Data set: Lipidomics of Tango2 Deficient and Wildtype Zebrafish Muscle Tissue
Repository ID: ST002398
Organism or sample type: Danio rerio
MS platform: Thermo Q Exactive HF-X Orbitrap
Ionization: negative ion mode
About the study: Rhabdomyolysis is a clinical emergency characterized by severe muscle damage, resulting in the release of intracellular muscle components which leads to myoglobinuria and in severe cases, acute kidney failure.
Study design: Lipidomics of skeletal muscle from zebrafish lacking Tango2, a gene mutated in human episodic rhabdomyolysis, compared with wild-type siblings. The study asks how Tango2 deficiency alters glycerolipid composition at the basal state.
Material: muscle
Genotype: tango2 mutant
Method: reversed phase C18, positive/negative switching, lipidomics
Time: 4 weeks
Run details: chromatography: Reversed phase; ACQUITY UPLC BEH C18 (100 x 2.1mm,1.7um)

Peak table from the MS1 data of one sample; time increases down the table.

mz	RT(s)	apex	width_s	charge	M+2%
937.5858	621	1.5e6	6	-	-
676.4959	621	1.4e6	8	-	-
858.5915	622	5.4e6	6	1	-
832.5146	622	5.0e6	7	1	-
723.4972	622	4.8e6	12	1	-
1514.0569	622	4.5e6	6	1	-
702.5704	622	4.1e6	7	-	-
736.5554	622	3.5e6	6	1	-
1481.1124	622	2.3e6	5	1	92
673.4835	622	2.1e6	12	1	-
473.2836	622	1.6e6	10	-	-
795.0811	622	8.5e5	18	-	-
306.9996	622	7.0e5	6	-	-
1559.1320	623	4.8e6	6	-	-
1570.1246	623	4.3e6	12	1	-
779.5420	623	4.1e6	6	-	-
710.5160	623	3.2e6	6	1	-
676.5309	623	2.4e6	7	-	-
1604.1342	623	2.3e6	5	1	-
301.2175	623	2.2e6	5	-	-
800.5854	623	1.9e6	6	-	-
864.6185	623	1.7e6	7	-	-
480.3108	623	1.2e6	6	-	-
218.8527	624	4.7e6	12	-	-
892.6111	624	3.4e6	7	-	-
1609.1393	624	2.4e6	16	-	-
762.5678	625	5.5e6	13	1	-
1647.1826	625	3.6e6	6	1	-
1684.1925	625	3.1e6	5	1	70
592.5768	625	1.8e6	6	-	-
703.5486	625	1.4e6	12	-	-
598.5067	625	1.4e6	6	-	-
1611.1664	625	1.4e6	15	-	-
786.5689	625	1.2e6	7	-	-
1668.1271	627	3.9e6	7	1	-
1662.1730	627	3.9e6	6	1	49
1738.2049	627	3.8e6	5	1	73
868.5612	627	3.3e6	6	1	67
1676.1909	627	2.4e6	6	1	76
591.5739	627	2.3e6	8	-	-
1672.1801	627	2.2e6	8	1	-
1721.1634	627	1.8e6	5	-	-
508.3412	627	9.9e5	6	-	-
1688.1887	628	5.5e6	5	1	45
1700.1921	628	2.9e6	5	1	76
1638.1715	628	2.3e6	13	-	-
700.5755	628	1.7e6	7	-	-
1557.1127	629	5.4e6	5	1	-
1586.1251	629	3.7e6	8	-	-
1543.1490	629	2.8e6	7	1	-
1621.1367	629	1.8e6	6	-	-
857.6067	629	1.5e6	21	-	-
702.5464	630	3.3e6	12	-	-
708.5480	630	2.8e6	5	-	-
1622.1621	630	2.5e6	12	1	-
824.5455	630	2.2e6	28	1	-
1506.0968	630	1.9e6	7	1	-
329.2490	630	1.4e6	11	-	-
930.6226	630	1.2e6	10	-	-
729.6169	630	1.2e6	23	-	-
1494.0960	632	5.2e6	6	1	52
1503.0638	632	3.8e6	5	-	-
614.5381	632	3.5e6	6	1	-
1486.0811	632	2.9e6	6	1	-
1546.1242	632	2.7e6	15	1	-
1511.0790	632	2.7e6	4	-	-
1474.0885	632	2.2e6	6	1	-
1500.1015	632	2.1e6	12	1	-
1566.1321	632	2.1e6	5	1	69
303.2332	632	1.9e6	11	-	-
450.2998	632	1.7e6	6	-	-
1529.1150	632	1.6e6	5	1	-
897.5916	632	1.5e6	6	-	-
436.2837	632	1.4e6	6	-	-
1580.1182	632	1.4e6	12	-	-
884.5850	632	1.2e6	5	-	-
699.4981	633	4.2e6	15	1	-
1482.0917	633	3.0e6	7	1	-
703.5787	633	2.3e6	7	-	-
1457.0834	633	2.3e6	5	-	-
763.6028	633	2.0e6	6	-	-
893.6144	633	1.8e6	18	-	-
1554.1210	633	1.8e6	6	-	-
621.5848	633	1.6e6	6	-	-
789.5413	633	1.5e6	5	-	-
836.5840	634	4.5e6	8	-	-
736.5308	634	2.8e6	7	-	-
1535.1249	634	1.4e6	10	-	-
712.5755	634	1.3e6	5	-	-
1553.1150	634	1.0e6	6	-	-
770.5364	635	4.5e6	6	1	-
868.6053	635	3.4e6	15	-	-
877.5789	635	1.0e6	7	-	-
796.5504	636	5.5e6	7	1	-
875.5672	636	2.9e6	8	-	-
684.5000	636	2.7e6	6	-	-
672.4994	636	2.1e6	7	-	-
715.5785	636	1.4e6	5	-	-
747.6043	636	1.0e6	6	-	-
749.5121	638	4.9e6	6	-	-
1658.2012	638	3.2e6	4	1	45
1644.1661	638	2.8e6	5	1	-
1632.1837	638	2.8e6	5	1	-
766.5792	638	2.7e6	5	1	-
1608.1128	638	1.8e6	6	1	-
1497.1051	638	1.8e6	8	-	-
860.5902	638	1.3e6	10	-	-
799.6001	638	1.3e6	6	-	-
858.5304	639	3.4e6	9	1	-
1573.1493	639	2.7e6	9	-	-
842.5551	639	2.0e6	6	-	-
739.5790	639	1.9e6	5	-	-
1520.1084	640	5.5e6	9	1	-
218.8495	640	5.3e6	14	-	-
327.2335	640	4.3e6	10	1	-
1627.1613	640	2.2e6	7	-	-
886.6020	640	1.8e6	5	-	-
462.2997	640	1.3e6	10	-	-
1612.1487	640	1.2e6	6	-	-
1589.1560	641	3.7e6	10	-	-
255.2333	641	3.5e6	10	-	-
218.8553	643	5.4e6	6	-	-
1640.1876	643	4.1e6	9	1	-
480.3105	643	3.7e6	10	-	-
1504.1337	643	3.6e6	6	1	-
1599.1707	643	2.2e6	19	-	-
698.5148	644	4.8e6	14	-	-
804.9965	644	3.0e6	12	-	-
1488.1040	644	2.0e6	11	1	-
1581.1443	644	1.4e6	20	-	-
674.4854	644	1.3e6	8	-	-
1482.0932	645	2.4e6	6	-	-
872.5663	645	2.2e6	10	-	-
1484.1069	645	1.8e6	16	1	-
574.4800	645	1.4e6	5	-	-
1496.1083	646	5.0e6	6	1	58
819.5755	646	4.0e6	6	-	-
1548.1530	646	3.4e6	7	-	-
813.5489	646	2.8e6	30	1	-
821.5666	646	2.5e6	10	-	-
754.5788	646	2.4e6	6	-	-
814.5991	648	4.9e6	7	1	-
766.5780	648	3.8e6	5	-	-
751.5425	648	3.6e6	6	-	-
1544.1290	648	3.2e6	9	1	-
690.5462	648	2.7e6	5	-	-
827.6344	648	2.3e6	5	-	-
767.6117	648	2.2e6	5	-	-
687.4972	648	1.4e6	12	-	-
1604.1648	648	1.3e6	6	-	-
901.5843	648	1.2e6	6	-	-
780.5484	649	4.6e6	5	-	-
1597.1588	649	4.6e6	6	1	-
1570.1486	649	4.3e6	6	1	-
742.5826	649	2.7e6	5	1	-
802.6026	649	2.3e6	6	-	-
772.5296	649	2.2e6	9	-	-
777.5884	649	1.8e6	5	-	-
800.5499	649	1.7e6	7	-	-
824.5465	649	1.5e6	28	-	-
850.6003	649	1.4e6	12	-	-
829.5814	649	1.2e6	28	-	-
349.2751	649	1.1e6	5	-	-
1642.2028	650	4.8e6	7	1	50
1561.1380	650	4.2e6	5	1	-
1622.1439	650	4.0e6	9	1	69
820.5616	650	3.9e6	5	-	-
886.6205	650	2.1e6	6	-	-
898.5820	650	2.0e6	7	-	-
847.5841	650	1.9e6	7	1	-
1649.1617	650	1.8e6	5	-	-
822.5674	650	1.8e6	12	-	-
1621.1279	650	1.7e6	9	-	-
1680.2108	650	9.9e5	9	-	-
812.5450	651	4.7e6	30	-	-
1123.7525	651	2.8e6	7	1	-
868.6104	651	2.4e6	15	-	-
279.2333	651	2.1e6	5	-	-
329.2487	651	1.3e6	11	-	-
1476.1062	652	1.9e6	9	-	-
579.0528	652	1.2e6	27	-	-
889.5826	654	5.5e6	10	1	-
1604.1864	654	5.2e6	11	1	54
303.2334	654	3.7e6	6	-	-
283.2646	654	2.9e6	9	-	-
846.6051	654	2.6e6	6	-	-
766.9232	654	2.5e6	7	-	-
836.5837	654	2.0e6	13	1	-
1501.1098	654	1.0e6	9	-	-
860.5441	654	8.8e5	13	-	-
1464.1053	655	4.8e6	5	1	-
1613.1776	655	2.7e6	12	1	-
859.6234	655	2.4e6	16	-	-
1558.0898	655	1.9e6	6	-	-
784.5148	655	1.6e6	9	-	-
953.4767	655	1.5e6	5	-	-
1638.2070	656	3.6e6	6	1	-
1603.1579	656	3.1e6	6	-	-
1477.1057	656	1.9e6	17	1	-
750.5158	656	1.5e6	7	-	-
